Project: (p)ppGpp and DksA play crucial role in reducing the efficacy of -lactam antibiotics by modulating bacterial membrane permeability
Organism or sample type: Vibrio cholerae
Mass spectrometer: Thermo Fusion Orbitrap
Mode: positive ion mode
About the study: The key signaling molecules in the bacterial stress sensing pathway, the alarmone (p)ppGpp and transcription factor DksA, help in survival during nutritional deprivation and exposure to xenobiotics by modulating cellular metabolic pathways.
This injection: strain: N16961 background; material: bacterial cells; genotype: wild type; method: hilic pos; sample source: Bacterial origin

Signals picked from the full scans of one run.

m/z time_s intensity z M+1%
306.7400 498 8.1e3 - -
542.6114 498 6.8e3 - -
310.7639 500 2.2e4 - -
420.6730 500 9.4e3 - -
176.8941 500 8.5e3 - -
248.1857 500 7.2e3 - -
214.8499 502 1.8e4 - -
510.6767 502 6.9e3 - -
212.8518 503 6.2e4 - -
133.0972 503 2.0e4 - -
332.8109 503 1.2e4 - -
366.7307 503 1.1e4 - -
334.3034 503 8.6e3 - -
544.6558 503 8.3e3 - -
145.1336 503 8.0e3 - -
260.8578 503 6.6e3 - -
306.7872 505 1.2e4 - -
73.0843 505 9.4e3 - -
570.6797 505 6.9e3 - -
388.3422 505 5.9e3 - -
116.0707 507 2.5e4 - -
111.0918 507 8.5e3 - -
380.6726 507 7.3e3 - -
218.8660 507 7.0e3 - -
180.8716 507 6.1e3 - -
195.1229 509 1.3e4 - -
86.0966 509 9.0e3 - -
122.0965 509 6.3e3 - -
130.0863 510 6.1e4 - -
128.0707 510 1.7e4 - -
115.0867 510 1.5e4 - -
99.0918 510 1.4e4 - -
199.0012 510 7.8e3 - -
336.7879 510 6.3e3 - -
191.1278 510 6.1e3 - -
171.1016 510 6.0e3 - -
84.0809 512 4.0e4 - -
296.9572 512 1.3e4 - -
280.9833 512 8.3e3 - -
684.2027 514 6.0e3 - -
129.1136 516 1.4e4 - -
309.2466 516 8.6e3 - -
322.7612 516 7.8e3 - -
452.6079 516 7.8e3 - -
251.0308 516 7.7e3 - -
128.0819 516 7.6e3 - -
75.0999 516 6.8e3 - -
127.0979 518 5.6e4 - -
70.0653 518 2.7e4 - -
112.0870 518 2.5e4 - -
213.0749 518 2.1e4 - -
145.1084 518 7.2e3 - -
207.1591 518 6.5e3 - -
146.0925 519 1.2e4 - -
85.0762 519 7.7e3 - -
334.8086 519 5.9e3 - -
384.6963 521 2.0e4 - -
288.7819 521 1.3e4 - -
174.0874 521 1.1e4 - -
302.7456 521 1.1e4 - -
312.7615 521 8.1e3 - -
376.7879 521 6.6e3 - -
288.2251 521 6.3e3 - -
170.1176 521 6.0e3 - -
286.7845 523 2.2e4 - -
408.7411 523 7.8e3 - -
221.1537 523 6.6e3 - -
537.1659 523 6.2e3 - -
282.2793 525 7.4e3 - -
153.0911 525 6.3e3 - -
238.1649 526 6.4e3 - -
103.1231 528 7.2e3 - -
508.6791 528 6.9e3 - -
274.2459 528 6.4e3 - -
315.2531 530 9.3e3 - -
374.7438 530 8.7e3 - -
596.7033 530 6.4e3 - -
544.5119 532 7.2e3 - -
360.7170 534 1.2e4 - -
394.3468 534 7.6e3 - -
141.0659 534 6.6e3 - -
382.6988 535 1.7e4 - -
234.2428 535 6.2e3 - -
195.1229 537 1.1e4 - -
255.2431 537 7.6e3 - -
360.9782 539 1.2e4 - -
484.6528 541 8.9e3 - -
123.0846 541 7.0e3 - -
290.2772 541 6.3e3 - -
362.7145 542 1.3e4 - -
289.2375 542 9.3e3 - -
212.8423 542 7.5e3 - -
348.7850 542 6.3e3 - -
195.1225 544 1.4e4 - -
388.3422 546 7.1e3 - -
126.0915 548 6.6e3 - -
137.0652 548 6.5e3 - -
297.2285 550 1.5e4 - -
456.6316 551 8.8e3 - -
570.6796 551 7.7e3 - -
